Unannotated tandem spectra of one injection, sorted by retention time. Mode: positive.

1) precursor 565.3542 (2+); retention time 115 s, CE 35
121.065  0.219
133.086  0.448
147.081  0.124
147.348  0.185
147.358  0.381
147.368  0.156
147.377  0.122
173.457  0.544
173.466  0.241
177.113  0.166
180.104  0.129
225.127  0.289
227.201  0.682
269.154  0.114
282.076  0.166
309.688  0.114
432.219  0.128
1008.610  1.000

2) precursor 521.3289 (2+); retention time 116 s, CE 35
105.070  1.000
106.073  0.035
121.065  0.057
131.070  0.030
131.086  0.027
133.086  0.140
147.081  0.061
149.096  0.023
173.460  0.202
177.112  0.051
221.138  0.034
225.128  0.089
227.201  0.025
269.154  0.037
816.495  0.046
903.531  0.091
920.559  0.297
921.562  0.078

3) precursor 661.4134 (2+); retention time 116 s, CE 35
133.086  0.568
147.353  0.241
147.363  0.178
155.142  0.215
173.460  0.597
177.112  0.306
221.139  0.154
225.128  0.344
251.144  0.392
329.191  0.270
548.835  0.149
643.459  0.344
661.416  0.150
992.607  0.147
1096.664  0.415
1183.694  0.165
1200.727  1.000
1201.727  0.265

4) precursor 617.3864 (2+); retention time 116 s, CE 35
121.065  0.057
133.086  0.305
147.081  0.071
173.456  0.448
173.466  0.206
177.112  0.185
225.128  0.179
251.143  0.266
329.191  0.221
373.216  0.120
467.535  0.061
482.182  0.065
768.082  0.066
1008.611  0.308
1009.614  0.064
1095.644  0.128
1112.673  1.000
1113.678  0.177

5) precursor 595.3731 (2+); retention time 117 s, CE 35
121.065  0.055
131.086  0.086
133.086  0.354
173.456  0.232
173.465  0.143
177.112  0.123
225.128  0.177
251.144  0.221
253.159  0.073
309.190  0.050
329.190  0.234
373.218  0.099
477.280  0.121
947.546  0.047
964.583  0.309
1051.622  0.191
1068.646  1.000
1069.649  0.166

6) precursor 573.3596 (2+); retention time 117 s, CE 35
121.065  0.086
131.086  0.099
133.086  0.380
147.081  0.081
173.454  0.185
173.464  0.509
177.113  0.155
225.128  0.318
251.144  0.361
329.191  0.205
373.219  0.122
573.364  0.089
903.528  0.069
920.563  0.130
1007.595  0.228
1008.601  0.156
1024.623  1.000
1025.627  0.671

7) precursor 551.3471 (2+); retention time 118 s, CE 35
105.070  1.000
106.073  0.023
131.086  0.032
133.086  0.095
147.354  0.041
147.364  0.022
173.455  0.026
173.464  0.056
177.112  0.026
225.128  0.071
251.144  0.077
329.191  0.077
373.217  0.051
477.281  0.032
876.533  0.046
963.571  0.061
980.596  0.334
981.596  0.059

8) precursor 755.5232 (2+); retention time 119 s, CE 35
159.092  0.064
199.181  0.047
227.176  0.070
255.232  0.040
258.124  0.140
272.176  0.038
300.171  0.052
340.261  0.029
371.209  0.148
413.256  0.033
439.272  0.033
456.299  0.034
484.293  0.154
552.355  0.037
569.382  0.038
597.377  0.185
682.466  0.079
710.461  1.000

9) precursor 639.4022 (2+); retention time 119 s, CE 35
131.086  0.137
133.086  0.440
147.346  0.142
147.356  0.300
147.366  0.147
147.375  0.107
173.454  0.152
173.464  0.510
177.112  0.145
221.139  0.100
225.128  0.302
251.143  0.346
329.192  0.156
408.268  0.100
1052.636  0.292
1139.670  0.138
1156.698  1.000
1157.711  0.115

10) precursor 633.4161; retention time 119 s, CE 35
103.932  0.210
106.910  0.168
164.026  0.166
176.826  0.167
185.041  0.177
189.868  0.171
195.079  0.197
234.200  0.168
260.798  0.166
382.740  0.186
420.478  0.229
506.964  0.207
565.048  0.193
633.418  1.000

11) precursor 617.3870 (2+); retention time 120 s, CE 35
131.086  0.184
133.086  0.694
147.354  0.321
147.365  0.192
147.374  0.174
173.462  0.671
177.112  0.294
225.128  0.327
251.144  0.372
253.159  0.150
329.191  0.171
373.217  0.205
991.578  0.157
1008.612  0.428
1009.616  0.271
1096.651  0.176
1112.674  1.000
1113.677  0.813

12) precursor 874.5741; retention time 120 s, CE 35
107.998  0.036
149.913  0.050
157.021  0.050
227.201  1.000
315.802  0.064
322.794  0.063
372.333  0.063
392.431  0.066
467.379  0.062
650.863  0.073
667.003  0.061
806.004  0.067

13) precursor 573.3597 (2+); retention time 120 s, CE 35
131.086  0.084
133.086  0.370
147.344  0.078
147.355  0.163
147.364  0.115
173.458  0.385
176.479  0.075
177.113  0.157
225.128  0.172
251.143  0.305
329.191  0.180
373.218  0.147
920.560  0.294
961.867  0.076
1007.599  0.218
1024.622  1.000
1025.626  0.188
1130.922  0.075

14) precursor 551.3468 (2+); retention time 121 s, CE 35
105.070  1.000
106.073  0.041
131.085  0.036
133.086  0.114
173.457  0.130
173.467  0.022
177.112  0.029
225.128  0.087
251.143  0.082
329.190  0.039
373.219  0.046
859.507  0.020
876.532  0.039
963.568  0.048
964.570  0.028
980.595  0.261
981.603  0.035

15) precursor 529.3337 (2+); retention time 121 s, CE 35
105.070  1.000
106.073  0.089
133.086  0.120
173.456  0.123
173.466  0.065
177.112  0.048
188.841  0.020
225.128  0.071
251.144  0.078
329.190  0.049
373.220  0.035
586.026  0.021
815.486  0.026
919.548  0.034
920.548  0.037
936.569  0.239
937.573  0.138
938.572  0.029

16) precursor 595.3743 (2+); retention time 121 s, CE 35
131.086  0.112
133.086  0.381
147.341  0.120
147.351  0.171
147.361  0.219
147.372  0.090
173.462  0.541
177.113  0.178
225.128  0.143
251.144  0.132
329.191  0.182
371.366  0.089
460.498  0.092
947.552  0.139
964.583  0.219
1051.617  0.123
1068.647  1.000
1069.660  0.163

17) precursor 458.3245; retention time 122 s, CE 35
71.085  0.458
91.054  0.574
166.135  0.407
270.120  0.455
330.372  0.494
458.319  1.000

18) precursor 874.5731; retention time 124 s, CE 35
99.917  0.058
111.143  0.064
116.044  0.076
131.842  0.083
133.086  0.139
172.176  0.105
187.874  0.089
194.968  0.091
227.201  1.000
309.823  0.103
487.434  0.113
828.497  0.205
874.569  0.129

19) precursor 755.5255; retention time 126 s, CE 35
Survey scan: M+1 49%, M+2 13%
96.036  0.054
134.059  0.071
175.068  0.110
198.930  0.084
206.984  0.096
207.003  0.104
258.728  0.096
301.910  0.091
391.270  0.183
460.865  0.107
465.316  0.103
504.353  0.465
560.416  0.262
617.437  0.699
730.522  1.000

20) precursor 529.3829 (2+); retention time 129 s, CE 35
103.636  0.044
105.070  0.127
115.499  0.048
120.758  0.050
127.842  0.066
132.273  0.061
133.086  0.213
150.827  0.063
173.461  1.000
177.112  0.093
181.465  0.075
239.150  0.074
303.795  0.073
568.601  0.081
572.499  0.076

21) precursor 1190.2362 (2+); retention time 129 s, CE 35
173.459  0.811
187.108  0.429
376.224  0.376
587.351  0.453
618.352  0.693
622.871  0.454
731.435  1.000
821.005  0.275
862.474  0.895
948.587  0.305
949.084  0.421
975.557  0.512
976.558  0.284
1005.628  0.326
1041.146  0.318
1074.627  0.475
1244.736  0.309
1357.821  0.332

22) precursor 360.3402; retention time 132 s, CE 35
87.068  0.088
175.075  0.090
176.911  0.089
186.222  0.113
192.770  0.095
203.047  1.000
257.852  0.088
259.110  0.869
315.173  0.300
324.363  0.181
360.340  0.332

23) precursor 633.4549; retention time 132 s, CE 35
83.025  0.359
106.133  0.325
257.939  0.351
297.895  0.343
319.964  0.333
475.328  0.326
500.413  0.365
535.502  0.457
633.464  1.000

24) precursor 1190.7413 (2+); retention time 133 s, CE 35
173.455  0.813
173.465  1.000
187.109  0.164
197.832  0.154
376.225  0.160
587.350  0.174
587.856  0.229
618.354  0.184
622.871  0.171
658.223  0.155
723.480  0.192
731.436  0.422
862.478  0.296
948.579  0.194
975.559  0.246
1074.627  0.189
1245.728  0.161
1732.771  0.150

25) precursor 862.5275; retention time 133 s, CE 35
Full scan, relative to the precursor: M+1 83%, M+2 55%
107.018  0.162
116.028  0.207
118.973  0.193
129.171  0.198
133.086  0.474
133.953  0.247
134.940  0.198
254.955  0.322
255.232  1.000
266.040  0.266
283.193  0.284
387.201  0.628
460.927  0.295
471.237  0.335
765.334  0.365
793.163  0.296
812.493  0.457
830.504  0.821

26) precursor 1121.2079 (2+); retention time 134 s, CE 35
173.458  0.526
275.107  0.527
388.191  0.710
459.229  1.000
572.312  0.541
685.397  0.378
686.459  0.243
773.488  0.700
832.469  0.237
886.572  0.390
945.548  0.272
999.656  0.440
1058.633  0.329
1070.694  0.384
1171.718  0.227
1183.781  0.280
1296.859  0.282
1557.019  0.271

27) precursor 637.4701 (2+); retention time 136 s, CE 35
133.086  0.145
147.336  0.126
147.356  0.308
147.367  0.134
147.375  0.143
173.463  0.585
179.583  0.109
228.160  0.129
285.217  0.113
299.234  0.138
327.228  0.270
374.164  0.100
440.313  0.148
458.324  0.141
611.438  0.708
639.432  1.000
795.137  0.122
838.812  0.104

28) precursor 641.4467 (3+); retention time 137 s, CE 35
153.664  0.086
165.128  0.113
173.459  1.000
177.112  0.161
237.431  0.102
277.217  0.205
279.232  0.282
295.212  0.106
295.228  0.545
309.189  0.198
336.269  0.106
344.136  0.098
389.497  0.102
407.427  0.116
597.749  0.113
624.510  0.144
641.443  0.547
962.698  0.133

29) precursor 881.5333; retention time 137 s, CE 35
95.089  0.374
102.021  0.461
121.146  0.548
133.086  0.740
338.892  0.685
736.088  1.000
810.121  0.840
845.951  0.937

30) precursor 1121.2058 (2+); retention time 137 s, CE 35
173.464  0.450
275.107  0.519
388.192  0.610
459.229  1.000
488.322  0.241
572.311  0.435
685.396  0.433
773.489  0.439
774.493  0.260
832.462  0.251
886.570  0.297
945.549  0.238
999.655  0.342
1058.627  0.259
1070.693  0.372
1183.772  0.259
1242.757  0.271
1297.866  0.207

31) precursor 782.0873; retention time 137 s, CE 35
107.896  0.528
120.878  0.668
148.061  0.675
261.864  0.966
382.663  0.861
412.701  0.871
479.489  1.000
484.219  0.831
663.081  0.858

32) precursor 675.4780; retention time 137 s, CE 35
88.922  0.314
89.060  1.000
120.015  0.331
133.086  0.843
184.073  0.403
217.765  0.404
244.994  0.425

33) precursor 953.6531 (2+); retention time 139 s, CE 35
152.433  0.070
153.173  0.061
173.461  1.000
182.503  0.076
217.337  0.069
555.776  0.100
778.511  0.082
1069.804  0.084
1099.200  0.106
1128.313  0.088
1382.206  0.122
1814.003  0.102

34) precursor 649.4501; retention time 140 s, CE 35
89.060  0.038
97.066  0.035
227.201  0.122
257.783  0.031
287.876  0.038
649.451  1.000

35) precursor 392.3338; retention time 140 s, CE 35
85.101  0.015
89.060  0.020
90.980  0.012
103.054  0.017
105.070  0.434
151.096  0.020
264.306  0.011
288.268  0.019
317.296  0.013
389.203  0.013
392.333  1.000

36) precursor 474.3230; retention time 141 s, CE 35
92.977  0.887
121.101  0.999
273.012  1.000
315.135  0.935
338.360  0.927
408.964  0.895

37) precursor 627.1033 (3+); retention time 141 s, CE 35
173.459  1.000
177.112  0.346
227.200  0.215
241.217  0.383
279.232  0.172
327.202  0.185
350.495  0.157
397.241  0.151
415.255  0.785
429.234  0.242
611.435  0.389
834.678  0.160
1151.578  0.147
1423.471  0.154
1471.473  0.148
1603.025  0.165
1639.552  0.155
1690.091  0.168

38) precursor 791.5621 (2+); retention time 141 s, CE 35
173.454  0.045
173.463  0.220
539.558  0.021
628.449  0.021
748.533  0.039
793.565  1.000

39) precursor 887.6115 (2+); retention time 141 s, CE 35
147.349  0.413
147.360  0.833
147.369  0.281
147.388  0.257
173.455  0.500
173.464  1.000
177.112  0.433
219.991  0.237
221.138  0.225
269.749  0.245
285.797  0.261
293.037  0.226
353.219  0.275
357.336  0.291
715.916  0.285
1062.841  0.322
1365.698  0.265
1569.943  0.278

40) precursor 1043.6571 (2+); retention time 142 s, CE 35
173.456  1.000
173.465  0.848
181.707  0.178
184.809  0.218
275.106  0.472
388.192  0.464
459.229  0.505
474.744  0.193
572.313  0.297
647.400  0.217
685.400  0.249
686.393  0.201
945.543  0.260
1474.640  0.224
1925.167  0.364

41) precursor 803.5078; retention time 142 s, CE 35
113.883  0.519
115.036  0.550
126.152  0.562
148.029  0.911
153.866  0.795
174.196  0.895
443.378  0.832
481.542  0.881
484.806  1.000
507.273  0.973
553.806  0.982

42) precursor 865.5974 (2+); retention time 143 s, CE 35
147.345  0.194
147.355  0.531
147.365  0.248
147.375  0.145
147.385  0.147
173.462  1.000
177.112  0.547
206.618  0.164
218.348  0.142
220.479  0.156
221.139  0.290
269.814  0.141
399.117  0.144
425.006  0.167
858.090  0.364
858.181  0.165
1583.351  0.169
1712.011  0.189

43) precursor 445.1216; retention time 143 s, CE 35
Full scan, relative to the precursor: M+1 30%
68.896  0.437
89.060  0.552
91.058  1.000
109.101  0.532
133.102  0.450
155.003  0.441
165.092  0.432
167.055  0.440
225.043  0.592
238.943  0.526
258.883  0.488
267.334  0.511
274.848  0.442
361.026  0.630
399.769  0.514

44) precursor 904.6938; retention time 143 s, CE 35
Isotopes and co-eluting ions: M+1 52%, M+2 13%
107.940  0.402
152.817  0.516
170.127  0.598
173.154  0.844
194.161  0.639
198.024  0.632
493.882  1.000
690.339  0.797
738.550  0.854
827.169  0.761

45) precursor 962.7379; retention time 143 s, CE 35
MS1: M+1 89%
97.853  0.311
98.020  0.307
98.129  0.302
99.921  0.356
106.936  0.399
109.993  0.398
120.880  0.478
153.869  0.464
173.154  1.000
183.954  0.524
208.108  0.537
286.091  0.597
395.289  0.623
436.503  0.630
532.414  0.652
636.716  0.703

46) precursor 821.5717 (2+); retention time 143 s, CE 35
162.988  0.070
173.462  1.000
177.112  0.348
198.319  0.065
213.975  0.083
221.139  0.159
221.640  0.078
229.652  0.089
230.051  0.079
233.448  0.070
239.250  0.087
247.204  0.069
269.134  0.075
310.634  0.070
313.310  0.119
528.154  0.084
590.159  0.093
1317.908  0.109

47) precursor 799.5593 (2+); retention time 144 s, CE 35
133.086  1.000
161.117  0.093
173.455  0.396
173.464  0.907
177.112  0.536
199.126  0.104
221.139  0.275
228.644  0.116
309.190  0.104
313.310  0.258
353.219  0.140
357.338  0.263
363.790  0.191
402.802  0.102
791.032  0.188
799.562  0.195
1140.816  0.134
1297.136  0.122

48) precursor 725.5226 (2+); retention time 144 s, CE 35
133.086  1.000
161.117  0.087
168.743  0.075
173.451  0.129
173.461  0.931
177.112  0.318
198.963  0.079
199.126  0.105
221.139  0.180
251.665  0.086
374.253  0.077
377.626  0.083
504.201  0.076
518.672  0.079
699.248  0.080
827.847  0.083
961.599  0.091
1071.983  0.095

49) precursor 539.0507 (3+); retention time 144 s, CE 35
155.643  0.078
173.454  0.208
173.463  1.000
174.268  0.082
177.113  0.240
183.829  0.083
192.170  0.081
221.139  0.164
222.488  0.092
223.667  0.082
249.740  0.088
309.822  0.106
320.174  0.092
339.947  0.097
379.830  0.110
500.400  0.099
632.521  0.092
1243.249  0.125

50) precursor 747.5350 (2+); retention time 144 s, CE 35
131.071  0.192
133.086  0.581
134.090  0.142
147.333  0.150
147.342  0.130
147.353  0.267
147.362  0.355
147.372  0.182
173.459  1.000
175.097  0.181
177.112  0.418
221.782  0.155
731.544  0.176
832.696  0.153
845.810  0.163
889.440  0.147
1380.560  0.144
1480.055  0.145

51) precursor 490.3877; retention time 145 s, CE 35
81.070  0.243
87.044  0.225
165.091  0.640
167.055  0.276
252.291  0.232
252.306  0.227
301.217  0.285
323.101  0.295
413.883  0.222
490.380  1.000

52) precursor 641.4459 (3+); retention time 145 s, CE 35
164.822  0.153
173.456  1.000
173.466  0.651
277.216  0.394
279.233  0.349
287.646  0.158
295.227  0.881
309.188  0.194
327.200  0.279
334.090  0.150
478.892  0.180
532.371  0.156
560.108  0.149
615.750  0.150
623.433  0.254
623.514  0.211
624.516  0.212
641.441  0.938

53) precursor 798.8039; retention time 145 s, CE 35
87.044  0.606
89.060  0.951
101.960  0.505
133.086  1.000
209.984  0.833
240.793  0.726
315.105  0.781
518.157  0.974
548.956  0.911

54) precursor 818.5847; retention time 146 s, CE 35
89.060  0.613
133.086  0.925
523.977  0.916
617.505  0.905
620.393  1.000

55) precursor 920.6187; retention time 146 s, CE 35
103.926  0.133
106.044  0.129
112.872  0.152
127.056  0.144
130.969  0.163
133.086  0.690
139.130  0.171
161.018  0.185
177.112  0.337
221.139  0.256
227.201  1.000
305.740  0.253
539.030  0.279
647.117  0.255
746.202  0.252
903.664  0.387

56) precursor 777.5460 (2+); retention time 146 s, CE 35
131.070  0.090
133.086  1.000
173.455  0.283
173.465  0.257
177.112  0.503
199.125  0.177
221.139  0.228
243.152  0.077
283.175  0.086
313.311  0.129
357.337  0.137
397.245  0.071
769.534  0.081
1136.696  0.069
1141.832  0.069
1184.849  0.073
1185.852  0.080
1317.915  0.069

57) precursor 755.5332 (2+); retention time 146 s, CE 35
131.070  0.086
133.086  1.000
134.090  0.085
173.455  0.115
173.464  0.290
177.112  0.477
199.126  0.101
221.139  0.213
243.152  0.084
283.176  0.105
357.337  0.114
747.520  0.125
1005.631  0.108
1097.796  0.094
1137.706  0.078
1185.848  0.080
1273.897  0.086
1448.461  0.074

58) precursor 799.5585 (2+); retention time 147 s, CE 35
133.086  1.000
173.457  0.571
173.466  0.234
177.112  0.430
199.125  0.155
221.139  0.236
265.165  0.111
269.284  0.093
309.191  0.118
313.311  0.222
357.338  0.104
662.526  0.089
791.048  0.148
791.550  0.187
799.557  0.287
991.962  0.098
1184.839  0.125
1360.953  0.100

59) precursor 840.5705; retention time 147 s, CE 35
89.060  0.157
91.947  0.129
115.918  0.150
203.939  0.217
206.837  0.227
227.201  0.388
281.312  0.271
529.505  0.247
641.730  0.292
653.168  0.260
840.574  1.000

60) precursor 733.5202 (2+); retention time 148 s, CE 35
131.070  0.144
133.086  1.000
134.090  0.149
173.458  0.750
173.467  0.179
177.113  0.358
221.138  0.155
278.820  0.089
292.057  0.090
299.050  0.081
313.311  0.099
342.783  0.093
726.010  0.116
735.027  0.128
735.453  0.165
907.807  0.096
1020.255  0.101
1048.428  0.094

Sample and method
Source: Homo sapiens
Instrument: Obitrap ID-X Tribrid
Method: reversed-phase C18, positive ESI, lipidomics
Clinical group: deceased body donor
Decomposition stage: Skeletonised
Material: tibial bone
Time: 219 days post-mortem
Data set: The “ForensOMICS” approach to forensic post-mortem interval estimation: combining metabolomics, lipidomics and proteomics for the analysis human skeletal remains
